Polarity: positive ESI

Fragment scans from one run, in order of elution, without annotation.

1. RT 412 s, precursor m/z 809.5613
184.0748,"550";
223.0138,"59";
329.0169,"59";
329.2830,"51";
395.3631,"176";
396.3717,"66";
588.1938,"54";
805.6049,"337";
806.4879,"57";
806.5487,"110";
806.6052,"145";
807.5225,"113";
807.6077,"60";
809.5619,"10000"

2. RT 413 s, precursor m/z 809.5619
86.0983,"57";
136.9296,"57";
141.0245,"65";
147.1163,"59";
151.0954,"67";
162.0982,"67";
175.1304,"75";
184.0738,"693";
277.9896,"65";
295.1059,"59";
333.3885,"67";
355.2583,"63";
395.3677,"124";
405.2323,"81";
411.2446,"61";
429.7592,"61";
463.2826,"65";
489.1850,"61";
496.3842,"65";
520.5698,"75";
622.0776,"59";
649.7858,"63";
705.3889,"57";
715.3296,"59";
718.8760,"61";
804.3594,"59";
805.6077,"262";
806.4280,"63";
806.5585,"104";
806.5834,"108";
807.2662,"73";
807.4487,"71";
807.4863,"102";
807.5370,"214";
807.6078,"71";
809.5619,"10000"

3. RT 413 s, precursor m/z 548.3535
83.0815,"80";
89.0612,"266";
115.9585,"119";
133.0853,"515";
138.0321,"90";
144.0750,"165";
166.0900,"264";
177.1147,"188";
188.1067,"171";
210.1163,"161";
221.1394,"112";
233.1225,"72";
254.1438,"161";
286.1505,"113";
286.2134,"83";
333.1881,"96";
334.1889,"73";
374.2690,"106";
439.2585,"261";
439.7526,"115";
537.3544,"241";
537.8639,"269";
538.3660,"88";
540.4240,"75";
545.3983,"2200";
545.8679,"405";
546.4032,"1225";
548.3540,"10000"

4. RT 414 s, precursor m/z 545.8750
89.0584,"8415";
127.1491,"2236";
133.0847,"4921";
155.0985,"2968";
166.0888,"5125";
177.1125,"7074";
188.0981,"3335";
210.1182,"6303";
221.1348,"2928";
227.1291,"3050";
232.1259,"3009";
243.1481,"2197";
254.1418,"4065";
276.1591,"5896";
282.2820,"2197";
285.2802,"3132";
298.1685,"2398";
352.7463,"2074";
377.2167,"2562";
439.2499,"5286";
439.7567,"2359";
515.8528,"3171";
535.3859,"3374";
537.3660,"10000";
537.8686,"8251";
543.3237,"3212";
543.3845,"3335";
544.3743,"5082"

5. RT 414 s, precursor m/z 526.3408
83.0808,"77";
85.0996,"100";
89.0582,"699";
133.0851,"524";
134.0898,"86";
144.0770,"133";
155.0975,"93";
158.0891,"91";
166.0883,"195";
177.1128,"237";
188.1037,"183";
210.1140,"152";
221.1412,"170";
232.1272,"135";
254.1410,"222";
276.1566,"130";
308.2296,"104";
327.2030,"79";
329.3040,"89";
330.2415,"128";
417.2393,"167";
417.7416,"117";
418.2426,"79";
515.3464,"482";
515.8481,"443";
516.3423,"102";
523.3322,"613";
523.8594,"525";
524.3610,"169";
524.4394,"281";
526.3401,"10000"

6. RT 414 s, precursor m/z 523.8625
89.0574,"10000";
124.0823,"1904";
133.0845,"6596";
134.0895,"2063";
144.0771,"3785";
158.0915,"2312";
166.0901,"5285";
175.0954,"1519";
177.1123,"5601";
188.1023,"4443";
199.1233,"2176";
210.1152,"5101";
221.1362,"2108";
232.1349,"2561";
254.1429,"4715";
264.2061,"1700";
265.1638,"1633";
276.1563,"3649";
286.2130,"1859";
287.1753,"1791";
308.2306,"3060";
330.7394,"2538";
333.1887,"1859";
347.1820,"1519";
352.7607,"1609";
377.2129,"2448";
395.2198,"1995";
417.2402,"5849";
481.2740,"1677";
512.8643,"2335";
515.3502,"8570";
515.8511,"4443";
516.3549,"3083";
521.3464,"1995";
523.8603,"8590"

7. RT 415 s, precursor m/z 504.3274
85.0980,"174";
89.0586,"392";
133.0869,"423";
144.0735,"134";
155.0980,"122";
166.0898,"280";
177.1127,"272";
188.1017,"389";
199.1228,"90";
210.1174,"255";
221.1372,"157";
232.1328,"162";
254.1429,"93";
276.1578,"143";
286.2159,"153";
330.2397,"87";
395.2251,"330";
429.2791,"92";
493.3355,"432";
493.8329,"309";
494.3388,"114";
501.3211,"714";
501.3752,"984";
501.8259,"440";
502.3454,"554";
502.3765,"450";
504.3275,"10000"

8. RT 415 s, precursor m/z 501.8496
85.0999,"2649";
89.0575,"10000";
117.0871,"1354";
125.1314,"1453";
133.0863,"7589";
144.0757,"2767";
155.0990,"1733";
166.0889,"3605";
177.1162,"4959";
188.1034,"2628";
210.1151,"3665";
232.1306,"5754";
254.1465,"1653";
264.1955,"1374";
308.2280,"1613";
329.3042,"1295";
330.2394,"1752";
330.7431,"1414";
351.2022,"1932";
373.2179,"1514";
377.2156,"1932";
384.2346,"1673";
395.2271,"6850";
395.7232,"4302";
471.3282,"1274";
493.3357,"9681";
493.8356,"4521";
499.2760,"1354";
499.3724,"3167"

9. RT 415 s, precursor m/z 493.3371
85.0993,"1661";
87.0425,"1759";
89.0572,"5439";
97.0987,"1759";
113.0744,"1498";
133.0852,"9707";
144.0778,"4561";
146.0925,"2703";
155.1037,"1531";
166.0916,"4299";
177.1109,"9546";
188.1043,"10000";
210.1181,"3975";
221.1364,"2443";
232.1278,"3682";
241.2541,"1857";
254.1423,"3291";
256.2614,"2019";
276.1544,"2605";
289.1599,"1302";
333.1872,"3940";
377.2087,"1628";
384.2447,"1302";
395.2319,"2378";
424.2375,"1335";
457.3292,"2150";
490.2481,"1531";
490.2995,"4885";
490.8047,"2769";
491.3132,"2476";
491.3659,"1368";
491.4161,"1564";
493.3412,"6318"

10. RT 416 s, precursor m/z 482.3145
80.0520,"53";
85.0995,"69";
89.0582,"502";
99.1154,"59";
113.1317,"69";
117.0934,"52";
124.0793,"61";
133.0853,"480";
144.0789,"110";
166.0899,"232";
177.1123,"281";
188.1030,"277";
210.1179,"205";
221.1383,"52";
232.1307,"137";
254.1442,"149";
276.1527,"60";
285.2810,"78";
286.2143,"81";
308.2291,"85";
330.2417,"67";
351.2046,"66";
373.2144,"259";
373.7141,"121";
377.2164,"99";
396.3557,"55";
465.3711,"50";
471.3235,"526";
471.8232,"122";
472.3166,"54";
479.3048,"524";
479.8068,"417";
480.3074,"275";
480.8122,"61";
482.3145,"10000"

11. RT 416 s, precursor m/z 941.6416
89.0578,"61";
937.6874,"279";
938.6909,"207";
941.6406,"10000"

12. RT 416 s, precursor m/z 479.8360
85.0979,"2272";
87.0427,"1929";
89.0581,"8930";
90.0585,"1354";
98.1044,"1167";
117.0902,"1354";
124.0805,"2925";
131.0782,"1307";
133.0856,"7715";
144.0745,"4698";
155.1006,"2037";
166.0902,"4214";
177.1128,"3359";
188.1019,"4105";
197.2252,"995";
210.1181,"4247";
232.1288,"2272";
254.1436,"3034";
285.2762,"1104";
333.1883,"1570";
351.2056,"1011";
362.2232,"1276";
373.2126,"8368";
373.7163,"3670";
374.2168,"1260";
471.3233,"10000";
471.8283,"3812"

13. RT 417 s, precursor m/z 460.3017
80.0532,"57";
85.0993,"162";
89.0581,"635";
90.0600,"106";
102.0674,"117";
124.0812,"87";
133.0849,"460";
144.0783,"260";
146.0912,"73";
153.0933,"59";
155.1014,"73";
166.0924,"297";
177.1135,"442";
188.1013,"213";
199.1257,"234";
210.1155,"243";
221.1369,"172";
232.1275,"118";
233.0620,"62";
254.1433,"154";
276.1511,"70";
308.2236,"78";
340.2124,"62";
351.2005,"414";
351.7028,"118";
437.2307,"85";
449.3119,"182";
449.8114,"70";
457.2932,"406";
457.3475,"320";
457.7919,"545";
458.2920,"212";
458.3523,"327";
458.8009,"69";
460.3007,"10000"

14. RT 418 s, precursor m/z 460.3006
89.0578,"483";
133.0851,"410";
144.0769,"410";
166.0884,"107";
182.9412,"89";
188.1028,"79";
189.0478,"79";
198.1346,"103";
210.1147,"312";
221.1372,"85";
232.1296,"103";
233.0688,"89";
239.1889,"69";
252.0772,"73";
329.1949,"67";
330.7386,"118";
351.1984,"308";
351.7169,"103";
352.2580,"116";
354.3469,"83";
369.2426,"81";
393.2071,"83";
399.2647,"91";
421.1748,"103";
421.2473,"69";
440.3370,"67";
449.3098,"173";
449.8159,"79";
457.2977,"753";
457.3501,"748";
457.7920,"696";
458.3162,"753";
458.3588,"373";
458.8000,"99";
460.3008,"10000"

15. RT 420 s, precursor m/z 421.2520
85.0998,"130";
89.0582,"411";
138.0320,"1043";
147.0388,"599";
160.0450,"995";
160.9922,"214";
161.0464,"191";
177.1149,"184";
179.0000,"503";
182.0589,"1620";
182.9510,"1829";
184.9475,"607";
200.9611,"199";
203.0768,"163";
204.0742,"737";
205.0162,"1324";
226.0846,"561";
231.0373,"173";
235.0910,"344";
248.1005,"383";
249.0429,"651";
257.1045,"265";
270.1133,"202";
275.0488,"176";
277.0743,"130";
293.0673,"396";
294.0689,"130";
313.2646,"171";
323.1424,"1554";
335.0760,"184";
337.0941,"219";
381.1212,"413";
399.7918,"135";
421.2526,"10000"

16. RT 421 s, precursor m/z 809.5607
184.0714,"137";
805.6121,"201";
806.6068,"140";
809.5613,"10000"

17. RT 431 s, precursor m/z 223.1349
74.9480,"228";
85.0995,"760";
86.1044,"190";
99.0830,"274";
99.1124,"213";
101.9434,"198";
112.0227,"190";
114.0129,"213";
114.9471,"175";
116.9617,"1764";
132.9565,"555";
133.9585,"182";
134.0326,"190";
134.9726,"806";
140.9493,"167";
141.1634,"167";
141.9356,"198";
142.9539,"205";
146.9358,"357";
153.9555,"198";
158.9729,"654";
160.9859,"837";
176.1080,"198";
176.9870,"426";
179.0004,"3848";
189.0436,"167";
192.9925,"213";
193.0815,"167";
202.9995,"547";
204.9321,"190";
205.0152,"10000";
206.0172,"1658";
207.0111,"411";
207.0520,"190";
209.0121,"418";
221.0089,"479"

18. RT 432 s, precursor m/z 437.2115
83.0874,"217";
85.1041,"439";
89.0573,"1021";
109.0999,"316";
117.0867,"278";
133.0916,"235";
135.0729,"217";
142.1318,"210";
157.0929,"229";
160.9874,"551";
176.9847,"538";
178.9984,"489";
185.0618,"217";
197.2278,"217";
203.1095,"235";
205.0166,"2129";
239.1507,"947";
267.1442,"501";
285.1494,"371";
311.1689,"402";
313.1844,"495";
331.1932,"724";
343.1822,"223";
355.1914,"241";
357.2074,"1281";
358.2157,"254";
373.2705,"260";
375.2114,"1732";
376.2171,"408";
399.2441,"928";
401.2346,"10000";
402.2362,"1918";
403.2484,"384";
434.8058,"415";
435.3575,"538";
437.2109,"2302"

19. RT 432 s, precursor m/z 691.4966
169.0994,"73";
184.0718,"58";
187.9704,"52";
249.0422,"78";
250.0340,"58";
278.8538,"61";
282.2820,"98";
310.3056,"57";
325.2333,"55";
325.2681,"63";
347.3268,"60";
384.2546,"54";
391.2827,"57";
391.3364,"94";
393.1929,"67";
527.3115,"97";
528.4579,"73";
538.9774,"60";
645.7411,"54";
657.3680,"66";
661.0817,"73";
672.4182,"63";
675.3672,"94";
675.7080,"64";
676.0560,"67";
676.2050,"73";
677.7057,"52";
680.3457,"75";
681.9943,"52";
688.4210,"94";
688.4630,"107";
688.5405,"112";
689.2546,"54";
689.4227,"104";
689.4732,"164";
691.4955,"10000"

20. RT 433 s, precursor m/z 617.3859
89.0584,"1237";
133.0854,"1070";
138.0299,"255";
144.0771,"483";
166.0945,"380";
177.1127,"450";
188.1015,"514";
210.1167,"537";
221.1383,"317";
232.1314,"363";
254.1423,"419";
269.9381,"314";
276.1574,"303";
309.1704,"269";
311.9462,"320";
322.2386,"259";
344.2484,"289";
377.2136,"311";
393.9681,"345";
413.9764,"259";
415.9677,"236";
455.9872,"273";
475.9987,"368";
477.9842,"415";
540.0045,"983";
558.0169,"691";
608.7359,"234";
610.0525,"374";
610.3887,"275";
614.4149,"295";
615.3711,"387";
615.4259,"272";
615.7257,"1871";
617.3823,"10000"

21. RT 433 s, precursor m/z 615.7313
89.0573,"4883";
133.0864,"6578";
146.0947,"1910";
147.0387,"2577";
160.0475,"1821";
166.0872,"2595";
177.1131,"4938";
179.0025,"1478";
188.1050,"3766";
210.1179,"3046";
221.1386,"2343";
232.1289,"2379";
282.2797,"1892";
344.2524,"3893";
377.2163,"2036";
463.2505,"1568";
598.6797,"3515";
599.3530,"1406";
602.3260,"2739";
610.3787,"2325";
610.7222,"2001";
613.3468,"3875";
613.4138,"3461";
613.6912,"4576";
614.0773,"1947";
615.7245,"10000"

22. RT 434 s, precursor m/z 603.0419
89.0580,"933";
133.0857,"762";
138.0301,"296";
144.0793,"337";
166.0911,"594";
177.1148,"644";
188.1063,"453";
210.1153,"1082";
221.1407,"316";
254.1422,"269";
309.1702,"372";
344.2560,"275";
353.1979,"252";
584.6648,"269";
595.3790,"582";
595.7125,"532";
600.7070,"530";
601.0517,"2824";
601.3861,"1267";
603.0421,"10000"

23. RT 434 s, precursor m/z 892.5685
89.0587,"423";
133.0848,"380";
144.0793,"127";
166.0910,"150";
177.1097,"229";
221.1441,"189";
283.2635,"2842";
284.2639,"421";
293.0688,"112";
309.1841,"107";
311.2954,"102";
327.7532,"102";
446.3322,"314";
540.3210,"112";
639.3577,"235";
693.4162,"110";
865.5103,"138";
866.0062,"120";
873.6060,"107";
880.6111,"107";
882.0701,"143";
888.6014,"130";
889.5609,"184";
890.0942,"2253";
890.2167,"97";
890.5915,"2402";
892.5677,"10000"

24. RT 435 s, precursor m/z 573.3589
89.0584,"1124";
133.0851,"1003";
138.0322,"268";
144.0770,"506";
147.0404,"363";
155.0965,"232";
160.0444,"217";
166.0903,"651";
177.1118,"769";
188.1035,"694";
204.0712,"206";
210.1160,"516";
221.1371,"305";
232.1301,"504";
254.1442,"267";
322.2356,"214";
333.1871,"247";
344.2544,"237";
366.2669,"209";
377.2148,"225";
388.2814,"247";
491.2786,"345";
566.0266,"570";
566.3624,"298";
571.3490,"901";
571.7022,"1071";
573.3564,"10000"

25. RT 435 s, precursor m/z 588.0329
89.0580,"698";
133.0854,"740";
144.0750,"445";
147.0368,"247";
160.0470,"323";
166.0885,"406";
177.1125,"894";
188.1035,"546";
204.0737,"228";
210.1178,"359";
221.1260,"228";
232.1285,"401";
254.1445,"401";
265.1436,"276";
320.1850,"265";
569.3240,"341";
569.9992,"307";
572.6492,"279";
572.9683,"249";
580.7079,"680";
581.0416,"364";
584.3856,"300";
584.6738,"293";
584.8792,"585";
586.0219,"569";
586.3723,"1334";
588.0319,"10000"

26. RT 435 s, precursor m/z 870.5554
85.1004,"95";
117.0869,"100";
133.0848,"258";
144.0778,"98";
166.0876,"96";
177.1139,"229";
184.0697,"162";
254.1463,"133";
283.2620,"524";
284.2639,"149";
391.1955,"106";
446.3362,"1144";
447.3329,"222";
447.3514,"224";
496.2720,"100";
727.4160,"118";
833.4827,"109";
837.5476,"122";
838.5419,"262";
843.9921,"102";
859.5707,"127";
860.0632,"126";
866.6095,"166";
867.5461,"460";
867.6017,"689";
868.0751,"2561";
868.5789,"2534";
868.7148,"106";
870.5542,"10000"

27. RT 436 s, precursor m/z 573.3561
89.0587,"1331";
133.0855,"1271";
144.0771,"384";
166.0892,"432";
177.1101,"742";
182.0612,"340";
188.1062,"645";
205.0154,"471";
210.1148,"505";
221.1344,"437";
232.1308,"426";
249.0401,"282";
254.1422,"329";
265.1452,"474";
279.8188,"305";
333.1901,"371";
344.7578,"295";
554.9871,"313";
558.6284,"297";
566.0245,"500";
566.3621,"337";
570.3870,"342";
571.3526,"1092";
571.6942,"1200";
573.3563,"10000"

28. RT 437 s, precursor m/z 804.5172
87.0429,"58";
89.0576,"439";
133.0856,"321";
155.1010,"66";
166.0912,"66";
177.1118,"208";
184.0735,"128";
199.1261,"90";
221.1396,"194";
243.1500,"70";
265.1680,"108";
269.2877,"61";
283.2633,"842";
284.2656,"176";
353.2157,"73";
377.2149,"78";
485.3017,"54";
551.2977,"84";
771.5109,"50";
785.5638,"113";
793.5192,"213";
794.0235,"231";
794.5328,"107";
800.5627,"75";
801.5096,"152";
801.6861,"56";
802.0367,"2703";
802.5380,"2700";
804.5137,"10000"

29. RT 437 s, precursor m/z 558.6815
85.1000,"437";
89.0581,"986";
133.0848,"1065";
144.0786,"260";
160.0446,"369";
166.0899,"393";
177.1131,"674";
182.0610,"298";
188.1037,"653";
204.0708,"320";
205.0133,"456";
221.1422,"265";
232.1291,"331";
254.1409,"317";
344.2563,"494";
344.7511,"341";
377.2150,"298";
543.2919,"273";
543.6367,"385";
551.3553,"377";
556.6733,"1063";
557.0118,"615";
558.6803,"10000"

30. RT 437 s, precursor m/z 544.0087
85.0992,"252";
89.0584,"1681";
133.0854,"1312";
138.0305,"590";
144.0773,"874";
147.0359,"238";
160.0465,"313";
166.0896,"756";
177.1121,"846";
188.1019,"680";
204.0713,"522";
205.0126,"284";
210.1146,"396";
232.1299,"518";
235.7935,"308";
254.1465,"457";
265.1628,"227";
322.2442,"265";
366.2623,"256";
377.2162,"339";
537.0115,"321";
540.8572,"661";
541.9975,"1326";
542.3285,"741";
544.0046,"10000"

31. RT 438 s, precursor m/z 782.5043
89.0577,"311";
117.0898,"71";
133.0858,"403";
177.1122,"437";
199.1250,"114";
221.1386,"289";
243.1526,"127";
265.1674,"132";
283.2640,"346";
284.2679,"55";
313.3101,"70";
333.1884,"53";
357.3407,"62";
377.2110,"98";
771.5082,"254";
772.0151,"200";
772.5193,"98";
778.5438,"82";
779.0368,"54";
779.4949,"239";
779.5434,"133";
780.0225,"2878";
780.5250,"2690";
782.5012,"10000"

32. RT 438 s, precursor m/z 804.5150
85.0988,"100";
89.0568,"347";
133.0853,"107";
144.0786,"108";
155.1005,"76";
177.1111,"167";
182.0566,"87";
184.0765,"184";
221.1375,"79";
254.1382,"81";
283.2640,"726";
284.2655,"249";
313.3110,"88";
333.1864,"94";
463.2491,"66";
551.3020,"111";
771.5033,"77";
785.5640,"64";
793.5451,"91";
794.0273,"110";
794.5274,"140";
800.5530,"84";
801.5065,"146";
801.6450,"66";
802.0338,"2378";
802.1521,"67";
802.5374,"2527";
804.5145,"10000"

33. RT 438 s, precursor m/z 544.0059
85.0984,"278";
89.0581,"1191";
113.0732,"249";
124.0796,"273";
133.0853,"1140";
138.0340,"351";
144.0744,"226";
147.0380,"400";
166.0894,"423";
177.1112,"508";
188.1036,"586";
204.0703,"392";
205.0150,"359";
210.0956,"241";
210.1176,"528";
221.1157,"278";
232.1308,"258";
322.2355,"281";
525.6362,"284";
528.6111,"359";
529.2866,"310";
540.8602,"348";
541.3523,"351";
541.4117,"629";
542.0035,"899";
542.3339,"586";
544.0057,"10000"

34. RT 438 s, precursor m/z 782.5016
85.0994,"58";
89.0592,"281";
133.0848,"233";
144.0786,"97";
166.0897,"129";
177.1115,"184";
188.1064,"70";
204.0713,"98";
221.1360,"69";
333.1922,"72";
749.4974,"60";
750.4899,"87";
771.5073,"187";
772.0139,"116";
779.0421,"79";
779.4926,"226";
779.5479,"457";
780.0226,"1971";
780.5249,"1796";
782.5004,"10000"

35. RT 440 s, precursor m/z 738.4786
87.0414,"54";
89.0583,"299";
97.1019,"53";
117.0904,"90";
133.0853,"358";
144.0752,"81";
177.1131,"244";
221.1391,"93";
265.1648,"98";
276.1558,"50";
283.2638,"87";
313.3123,"115";
333.1897,"119";
377.2091,"67";
421.2378,"67";
727.4803,"215";
727.9874,"191";
728.4807,"61";
735.4776,"195";
735.5236,"248";
735.9969,"1979";
736.4984,"1923";
738.4745,"10000"

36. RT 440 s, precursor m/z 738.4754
89.0574,"282";
113.0699,"86";
117.0894,"79";
131.0805,"289";
133.0861,"258";
138.0303,"64";
144.0760,"110";
166.0902,"63";
177.1118,"196";
188.1038,"71";
210.1149,"65";
221.1375,"106";
265.1670,"58";
276.1532,"79";
313.3095,"71";
333.1913,"71";
369.3102,"182";
370.3127,"126";
377.2133,"76";
424.3015,"64";
727.4816,"208";
727.9797,"229";
728.4902,"84";
734.7811,"64";
735.4702,"143";
735.5228,"405";
735.9961,"2277";
736.5008,"1692";
738.4744,"10000"

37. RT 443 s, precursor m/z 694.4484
89.0587,"380";
133.0854,"267";
144.0738,"65";
147.0375,"58";
166.0905,"85";
177.1116,"228";
188.1036,"133";
210.1155,"100";
221.1402,"140";
232.1289,"133";
243.1563,"66";
254.1422,"65";
265.1620,"84";
276.1571,"80";
313.3118,"97";
344.7628,"60";
377.2153,"66";
571.3256,"71";
661.4404,"120";
661.9445,"65";
683.4562,"301";
683.9593,"273";
684.4606,"138";
689.3032,"62";
691.4376,"238";
691.4932,"245";
691.9689,"2131";
692.4708,"1436";
694.4471,"10000"

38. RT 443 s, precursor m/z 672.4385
85.1004,"79";
89.0586,"313";
117.0904,"61";
133.0851,"357";
144.0781,"51";
155.0984,"92";
177.1123,"297";
199.1269,"128";
210.1179,"56";
221.1395,"199";
232.1305,"70";
243.1514,"73";
254.1415,"66";
265.1639,"100";
276.1584,"53";
283.2643,"131";
298.1709,"52";
313.3141,"88";
333.1850,"56";
357.3354,"57";
377.2110,"80";
661.4406,"286";
661.9474,"212";
662.4474,"106";
669.4279,"211";
669.9567,"1652";
670.4589,"1167";
672.4345,"10000"

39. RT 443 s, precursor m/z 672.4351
85.1009,"68";
89.0581,"190";
117.0914,"82";
133.0854,"339";
177.1132,"258";
182.0585,"58";
188.1021,"92";
210.1151,"94";
221.1391,"137";
232.1288,"132";
254.1436,"97";
265.1660,"58";
283.2620,"69";
298.1706,"56";
313.3098,"75";
322.2445,"52";
344.7581,"58";
366.2679,"53";
377.2165,"82";
639.4375,"58";
661.4427,"387";
661.9449,"258";
662.4473,"117";
669.4259,"182";
669.9573,"2029";
670.4591,"1379";
672.4349,"10000"

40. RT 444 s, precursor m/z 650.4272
85.1004,"50";
89.0587,"424";
133.0848,"487";
138.0334,"56";
144.0778,"94";
155.0997,"134";
166.0909,"81";
177.1136,"407";
184.0726,"65";
188.1060,"109";
199.1269,"216";
205.0162,"52";
210.1176,"95";
221.1400,"247";
243.1538,"153";
249.0432,"81";
254.1467,"86";
265.1671,"172";
313.3091,"102";
366.2693,"68";
377.2130,"60";
527.3029,"96";
527.8107,"55";
619.3476,"67";
639.4289,"310";
639.9343,"216";
640.4355,"117";
647.4120,"196";
647.4703,"285";
647.9451,"1255";
648.4462,"1045";
650.4216,"10000"
